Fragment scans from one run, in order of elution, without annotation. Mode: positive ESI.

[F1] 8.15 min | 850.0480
807.9983 / 100.0; 807.8802 / 15.1; 192.9873 / 14.2; 277.0044 / 14.2; 487.9845 / 14.2; 563.9667 / 12.8; 305.8971 / 11.4; 526.0618 / 11.4; 770.0566 / 11.4; 245.9371 / 11.0; 602.9617 / 11.0; 831.2238 / 11.0; 347.8997 / 10.5; 385.8133 / 10.5; 714.9547 / 10.5; 272.0305 / 10.0; 345.9074 / 10.0; 780.8023 / 10.0; 443.0416 / 9.6; 807.8049 / 9.6; 810.0009 / 9.6; 789.9822 / 9.1; 583.9669 / 8.7; 631.7712 / 8.7; 275.0181 / 8.2; 363.9637 / 8.2; 832.4416 / 8.2; 433.0490 / 7.8

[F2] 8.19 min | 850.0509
808.0129 / 100.0; 850.0508 / 49.5; 809.0042 / 33.3; 152.0180 / 15.3; 246.9446 / 13.9; 548.9794 / 13.0; 132.9900 / 12.5; 155.0107 / 12.5; 248.9201 / 12.5; 339.9533 / 12.0; 806.3569 / 12.0; 178.9842 / 11.1; 636.8708 / 11.1; 738.0091 / 11.1; 742.7781 / 10.7; 807.9069 / 10.7; 288.0004 / 10.2; 430.8743 / 10.2; 675.9689 / 10.2; 164.9576 / 9.7; 245.9335 / 9.7; 254.9779 / 9.7; 309.9549 / 9.7; 338.9250 / 9.7; 810.0110 / 9.7; 265.9236 / 9.3; 319.9386 / 9.3; 333.9784 / 8.8

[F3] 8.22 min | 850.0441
807.9963 / 100.0; 809.0099 / 38.7; 246.9173 / 14.2; 201.0608 / 13.7; 675.9902 / 13.7; 282.9810 / 12.9; 759.0102 / 12.1; 808.0760 / 11.2; 177.0335 / 10.8; 543.9996 / 10.8; 252.9660 / 10.4; 684.7161 / 10.4; 151.9831 / 9.2; 337.9322 / 9.2; 131.9555 / 8.8; 802.5101 / 8.8; 152.0046 / 8.3; 162.9975 / 7.9; 317.9348 / 7.9; 509.7496 / 7.9; 722.9939 / 7.9; 255.9175 / 7.5; 359.0209 / 7.5; 716.9806 / 7.5; 762.8463 / 7.5; 401.9537 / 7.1; 471.0176 / 7.1; 564.9824 / 7.1

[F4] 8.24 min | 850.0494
808.0046 / 100.0; 431.9511 / 18.5; 809.0269 / 18.5; 358.9327 / 15.2; 245.9416 / 14.7; 361.4198 / 12.8; 676.0168 / 12.8; 676.9736 / 12.8; 228.9310 / 11.4; 749.0220 / 10.9; 480.0189 / 10.4; 660.9377 / 10.4; 538.8847 / 9.5; 563.9537 / 9.5; 573.0041 / 9.5; 185.9487 / 9.0; 431.9052 / 9.0; 532.0259 / 9.0; 557.0602 / 9.0; 226.9393 / 8.5; 246.9235 / 8.5; 784.8976 / 8.5; 299.9203 / 8.1; 431.8384 / 8.1; 811.0107 / 8.1; 664.8212 / 7.6; 744.9659 / 7.6; 359.9221 / 7.1

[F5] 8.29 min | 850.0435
808.0059 / 100.0; 808.0751 / 19.7; 635.9654 / 15.8; 809.0035 / 15.8; 543.9714 / 13.9; 226.9204 / 12.0; 301.0040 / 10.4; 431.9286 / 10.4; 473.3280 / 10.4; 324.9277 / 10.0; 287.1647 / 9.6; 451.9557 / 9.6; 754.6468 / 9.6; 657.9427 / 9.3; 652.2318 / 8.9; 329.8523 / 8.5; 383.3981 / 8.1; 424.8709 / 8.1; 299.9226 / 7.7; 153.9848 / 7.3; 337.9416 / 7.3; 426.8588 / 7.3; 636.9590 / 7.3; 810.0085 / 7.3; 654.2288 / 7.0; 675.9847 / 6.6; 572.7816 / 6.2; 649.8064 / 6.2

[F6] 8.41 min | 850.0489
808.0029 / 100.0; 809.0171 / 32.0; 850.0508 / 27.6; 212.9135 / 19.7; 477.0479 / 15.4; 808.9690 / 14.0; 675.9960 / 13.6; 437.9131 / 13.2; 449.9731 / 13.2; 485.1964 / 13.2; 610.3503 / 13.2; 280.9399 / 11.4; 599.1147 / 11.4; 116.9175 / 11.0; 634.0424 / 11.0; 175.9859 / 10.1; 743.9203 / 10.1; 243.9233 / 9.2; 246.9191 / 9.2; 329.9847 / 9.2; 611.9521 / 9.2; 716.9961 / 9.2; 201.8856 / 8.8; 347.9904 / 8.8; 758.9395 / 8.8; 441.0298 / 8.3; 680.9590 / 8.3; 848.3989 / 8.3

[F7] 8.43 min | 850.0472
808.0031 / 100.0; 319.9303 / 16.6; 808.9963 / 14.9; 173.0762 / 13.9; 484.8946 / 11.2; 808.0961 / 10.1; 563.9696 / 9.5; 692.9227 / 9.5; 810.0568 / 8.8; 544.8755 / 8.1; 405.9724 / 7.8; 484.9503 / 7.8; 725.8755 / 7.8; 227.9280 / 7.4; 281.8997 / 6.4; 379.7880 / 6.1; 431.9428 / 5.7; 543.9858 / 5.7; 743.6827 / 5.7; 812.0115 / 5.7; 431.7868 / 5.4; 809.9984 / 5.4; 811.9265 / 5.4; 585.9482 / 5.1; 188.8918 / 3.7; 827.0532 / 3.7

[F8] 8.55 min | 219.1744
219.1752 / 100.0; 212.1561 / 10.9; 194.0894 / 8.1; 205.0241 / 7.9; 135.0793 / 6.6; 194.1321 / 6.6; 217.1001 / 6.0; 135.9275 / 5.3; 163.1119 / 4.9; 194.9801 / 4.9; 164.0338 / 4.7; 194.9579 / 4.5; 107.0847 / 4.3; 146.1095 / 4.3; 189.1256 / 3.8; 214.9850 / 3.8; 143.9217 / 3.6; 163.0725 / 3.4; 191.0234 / 3.2; 193.9583 / 3.0

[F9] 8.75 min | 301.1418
301.1392 / 100.0; 216.0008 / 13.6; 192.9935 / 12.9; 259.2218 / 11.5; 150.9622 / 10.8; 175.0310 / 10.8; 221.0972 / 10.8; 186.9216 / 10.4; 292.0522 / 10.0; 163.9042 / 9.7; 96.0182 / 9.3; 240.2541 / 9.3; 248.9360 / 9.3; 251.9649 / 9.3; 226.0137 / 8.6; 152.0430 / 8.2; 243.1295 / 8.2; 228.8190 / 7.5; 259.8958 / 7.5; 90.9784 / 7.2; 287.1051 / 7.2; 249.0080 / 6.8; 135.9764 / 6.5; 220.9093 / 5.0

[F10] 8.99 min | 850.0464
808.0021 / 100.0; 808.9927 / 12.0; 245.9352 / 10.6; 247.9368 / 10.2; 411.9071 / 10.2; 807.9470 / 9.9; 226.9366 / 8.8; 399.0457 / 8.5; 183.9673 / 8.1; 787.9538 / 8.1; 80.9480 / 7.7; 790.0452 / 7.7; 303.1729 / 7.4; 319.9327 / 7.4; 362.9364 / 7.4; 561.9397 / 7.4; 745.6509 / 7.4; 315.9402 / 7.0; 517.7170 / 7.0; 712.4198 / 6.7; 805.1063 / 6.7; 182.9698 / 6.3; 215.9131 / 6.3; 753.3201 / 6.0; 716.9717 / 5.6; 785.6870 / 5.6; 809.9987 / 5.6; 412.9057 / 5.3

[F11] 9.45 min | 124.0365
124.0374 / 100.0; 114.9510 / 29.7; 107.9484 / 23.0

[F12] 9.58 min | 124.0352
124.0372 / 100.0; 90.9454 / 46.8; 96.9911 / 38.3

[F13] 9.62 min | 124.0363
124.0402 / 100.0; 113.9650 / 32.6

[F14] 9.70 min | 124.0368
84.0525 / 100.0; 124.0358 / 72.2; 113.0368 / 61.1; 83.9417 / 30.6

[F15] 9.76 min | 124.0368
124.0366 / 100.0; 113.9632 / 50.7; 107.0590 / 28.0; 113.0091 / 25.3

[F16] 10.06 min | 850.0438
807.9944 / 100.0; 808.9929 / 13.8; 155.9829 / 13.0; 173.9873 / 12.1; 566.9342 / 12.1; 563.9631 / 11.7; 183.9543 / 10.9; 460.9775 / 10.9; 675.9725 / 10.9; 424.7914 / 10.5; 443.1996 / 10.5; 369.9143 / 10.0; 188.9552 / 9.6; 317.9277 / 9.6; 556.7772 / 9.2; 701.8054 / 9.2; 411.9433 / 8.8; 706.2317 / 8.8; 503.9510 / 7.9; 810.0121 / 7.9; 250.9084 / 6.7; 424.8663 / 6.7; 483.1613 / 6.7; 809.8856 / 6.7; 524.9522 / 5.9; 596.1530 / 5.0

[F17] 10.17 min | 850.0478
807.9986 / 100.0; 809.9952 / 17.6; 451.9550 / 16.2; 768.9296 / 16.2; 230.9235 / 13.1; 243.9380 / 12.2; 675.9852 / 12.2; 808.1102 / 12.2; 225.9335 / 10.8; 360.9428 / 10.8; 420.0752 / 10.8; 254.9685 / 10.4; 328.9762 / 10.4; 331.0505 / 9.9; 519.2812 / 9.9; 635.9827 / 9.5; 431.9492 / 9.0; 523.9401 / 9.0; 737.7842 / 9.0; 848.3186 / 9.0; 564.8541 / 8.6; 808.9323 / 8.6; 433.9454 / 8.1; 693.9913 / 8.1; 194.0015 / 7.7; 284.9607 / 7.7; 319.9297 / 7.7; 563.9667 / 7.7

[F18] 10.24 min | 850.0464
807.9890 / 100.0; 404.9758 / 13.4; 813.0029 / 13.4; 847.4126 / 12.4; 675.9858 / 11.5; 543.9427 / 10.6; 706.6940 / 10.1; 426.8861 / 9.7; 99.0769 / 9.2; 228.9038 / 9.2; 645.0319 / 8.8; 666.8448 / 8.8; 479.0580 / 8.3; 418.0101 / 7.8; 693.9999 / 7.4; 228.8535 / 6.0; 397.9479 / 6.0; 452.9554 / 6.0; 808.9742 / 6.0; 423.0458 / 5.5; 805.8015 / 5.5; 809.0209 / 5.5; 549.7016 / 5.1

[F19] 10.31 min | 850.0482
807.9939 / 100.0; 809.0142 / 15.6; 563.9894 / 10.5; 675.9903 / 10.5; 245.9423 / 10.2; 250.9126 / 8.6; 351.0754 / 8.6; 185.9442 / 7.9; 317.9631 / 7.3; 451.9509 / 7.3; 339.9380 / 7.0; 434.9738 / 7.0; 812.9242 / 7.0; 579.9879 / 6.7; 582.8149 / 6.7; 167.0458 / 6.3; 247.9396 / 6.3; 347.9207 / 6.3; 408.3109 / 6.3; 459.9991 / 6.3; 809.0817 / 6.3; 447.1754 / 5.7; 808.9432 / 5.7; 394.9954 / 5.4; 481.9702 / 5.4; 519.2658 / 5.4; 836.9435 / 5.4; 193.1005 / 5.1

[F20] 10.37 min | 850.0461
808.0016 / 100.0; 850.0551 / 22.5; 648.6226 / 11.6; 809.0174 / 11.6; 175.9892 / 11.3; 333.9530 / 10.9; 437.2701 / 10.9; 587.9884 / 10.5; 348.9563 / 9.1; 166.9583 / 8.7; 536.8019 / 8.7; 675.9638 / 8.7; 162.9544 / 8.0; 329.8516 / 8.0; 245.9370 / 7.6; 537.0090 / 7.6; 253.0104 / 7.3; 320.9244 / 7.3; 353.2714 / 7.3; 431.2712 / 7.3; 800.2955 / 7.3; 534.2827 / 6.9; 525.8591 / 6.5; 183.9541 / 6.2; 208.9219 / 6.2; 494.5526 / 6.2; 204.1440 / 5.8; 766.9214 / 5.8

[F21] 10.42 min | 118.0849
118.0852 / 100.0; 111.9583 / 8.6; 113.9584 / 5.2

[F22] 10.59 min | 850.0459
808.0042 / 100.0; 245.9401 / 17.5; 471.9615 / 14.9; 543.9747 / 14.5; 808.9969 / 13.2; 305.9905 / 11.4; 97.1006 / 10.5; 263.0279 / 10.1; 835.7757 / 10.1; 299.9279 / 9.6; 331.9317 / 9.6; 850.0546 / 8.8; 534.7793 / 8.3; 772.0732 / 7.9; 222.9898 / 7.5; 323.9555 / 7.5; 492.7806 / 7.5; 675.9777 / 7.5; 511.0918 / 7.0; 807.8913 / 7.0; 395.1076 / 6.6; 433.9357 / 6.6; 655.9459 / 5.3; 541.9724 / 4.8; 810.0104 / 4.8

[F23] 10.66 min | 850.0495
807.9970 / 100.0; 675.9935 / 20.5; 245.9561 / 19.1; 809.0034 / 18.6; 695.9758 / 18.1; 205.9072 / 13.5; 319.9305 / 13.5; 676.9193 / 13.5; 381.9476 / 13.0; 391.9360 / 13.0; 235.9437 / 12.6; 768.8506 / 12.6; 228.9122 / 11.2; 135.9729 / 10.7; 366.9643 / 10.7; 440.9726 / 10.7; 655.1148 / 10.7; 458.8835 / 10.2; 777.0468 / 10.2; 807.5909 / 10.2; 326.0000 / 9.8; 95.0038 / 9.3; 243.9420 / 9.3; 296.9583 / 9.3; 431.9414 / 9.3; 666.9581 / 9.3; 758.9467 / 9.3; 254.9710 / 8.8

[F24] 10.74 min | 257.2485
257.2496 / 100.0; 199.1386 / 11.7; 103.0760 / 11.1; 225.0921 / 10.6; 111.0797 / 10.0; 176.9613 / 9.2; 105.0720 / 8.4; 145.1194 / 8.1; 146.1305 / 7.6; 220.1232 / 7.6; 125.0732 / 7.0; 173.1507 / 7.0; 204.0240 / 7.0; 216.9679 / 6.8; 85.1005 / 6.5; 157.1200 / 6.2; 214.9855 / 6.2; 201.0441 / 6.0; 201.1717 / 6.0; 221.1487 / 6.0; 135.9695 / 5.1; 97.0673 / 4.9; 117.0903 / 4.9; 202.8769 / 4.9; 161.9501 / 4.1

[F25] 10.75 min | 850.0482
807.9899 / 100.0; 850.0488 / 25.6; 808.9855 / 14.9; 808.1137 / 10.6; 809.9946 / 9.2; 440.0046 / 8.0; 153.0015 / 7.2; 503.9516 / 6.9; 162.9056 / 6.3; 266.9241 / 6.3; 583.9830 / 6.3; 245.9385 / 6.0; 277.8646 / 6.0; 320.8897 / 6.0; 452.9319 / 6.0; 675.9692 / 6.0; 777.5735 / 6.0; 519.6887 / 5.7; 591.2534 / 5.7; 451.9378 / 5.5; 496.0681 / 5.2; 211.0930 / 4.9; 383.9669 / 4.9; 513.9697 / 4.9; 528.0942 / 4.9; 758.2917 / 4.3; 229.0630 / 3.7; 250.9291 / 3.7

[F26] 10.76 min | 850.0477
807.9975 / 100.0; 850.0523 / 32.3; 227.9255 / 22.9; 564.9645 / 14.7; 808.9905 / 13.3; 809.0447 / 11.5; 234.9696 / 11.1; 693.9947 / 11.1; 544.9569 / 10.0; 254.9692 / 9.3; 190.9017 / 9.0; 561.9840 / 9.0; 799.8794 / 8.6; 655.9699 / 8.2; 656.0925 / 8.2; 317.9412 / 7.2; 516.9501 / 7.2; 794.9102 / 7.2; 425.3275 / 6.8; 817.1146 / 6.5; 212.9230 / 6.1; 248.9120 / 6.1; 359.9549 / 6.1; 431.9418 / 6.1; 452.9575 / 6.1; 677.9763 / 6.1; 719.1658 / 6.1; 538.9960 / 5.7

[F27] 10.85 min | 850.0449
808.0032 / 100.0; 245.9510 / 12.8; 811.8830 / 12.3; 329.9717 / 11.9; 341.1539 / 11.9; 183.9535 / 10.1; 808.9988 / 10.1; 582.9469 / 9.7; 636.4142 / 9.3; 180.9512 / 8.8; 810.0626 / 7.9; 339.9394 / 7.5; 361.7755 / 7.5; 530.0235 / 7.5; 175.9817 / 7.0; 687.9868 / 7.0; 787.9753 / 6.6; 810.9800 / 5.7; 479.3098 / 5.3; 829.0410 / 5.3; 583.7746 / 4.8; 813.0590 / 4.8; 816.3711 / 4.8

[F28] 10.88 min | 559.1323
559.1293 / 100.0; 373.0967 / 9.1; 264.2807 / 8.2; 372.1049 / 6.0; 212.9084 / 5.4; 224.0670 / 5.4; 263.1326 / 4.6; 545.9940 / 4.3; 223.0506 / 4.0; 475.0903 / 4.0; 526.9917 / 4.0; 286.0346 / 3.7; 197.0773 / 3.5; 282.0556 / 3.5; 502.4661 / 3.4; 447.0042 / 3.2; 299.0848 / 3.1; 360.0456 / 3.1; 449.1275 / 3.1; 177.1149 / 2.9; 299.0589 / 2.9; 337.1665 / 2.8; 407.9825 / 2.8; 432.9602 / 2.8; 182.9551 / 2.6; 225.0606 / 2.6; 374.1298 / 2.6; 376.9066 / 2.6

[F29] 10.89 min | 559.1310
559.1312 / 100.0; 373.1013 / 12.7; 371.1011 / 5.5; 372.1044 / 4.6; 374.1019 / 4.6; 223.0605 / 4.1; 299.0614 / 3.6; 267.0236 / 2.3; 357.0595 / 2.3; 209.0356 / 2.2; 299.0814 / 2.2; 356.0645 / 2.2; 433.0693 / 2.0; 447.9668 / 2.0; 519.1511 / 2.0; 224.0555 / 1.9; 228.0456 / 1.9; 544.4936 / 1.9; 304.0089 / 1.8; 226.0581 / 1.7; 256.8201 / 1.7; 409.2497 / 1.7; 271.0354 / 1.7; 372.0687 / 1.7; 388.8384 / 1.6; 489.9241 / 1.6; 187.8969 / 1.5; 283.0180 / 1.5

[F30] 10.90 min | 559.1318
559.1301 / 100.0; 134.9759 / 6.0; 371.0965 / 5.7; 298.0067 / 4.5; 339.0445 / 4.3; 302.0673 / 3.7; 498.0952 / 3.7; 275.0485 / 3.5; 285.0144 / 3.5; 373.0914 / 3.5; 502.3378 / 3.5; 225.0450 / 3.3; 287.0026 / 3.3; 301.0592 / 3.3; 374.1061 / 3.3; 375.1041 / 3.3; 313.9493 / 3.2; 369.1265 / 3.2; 436.7591 / 3.2; 539.9951 / 3.2; 283.9467 / 3.1; 413.3217 / 3.1; 472.8007 / 3.1; 540.3582 / 3.1; 548.8325 / 3.1; 164.9201 / 2.9; 270.9729 / 2.9; 494.8679 / 2.9

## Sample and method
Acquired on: maXis 4G
Study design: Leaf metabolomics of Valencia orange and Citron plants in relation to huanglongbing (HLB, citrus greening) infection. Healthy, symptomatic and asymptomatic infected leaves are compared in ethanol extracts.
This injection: run type: blank
Dataset: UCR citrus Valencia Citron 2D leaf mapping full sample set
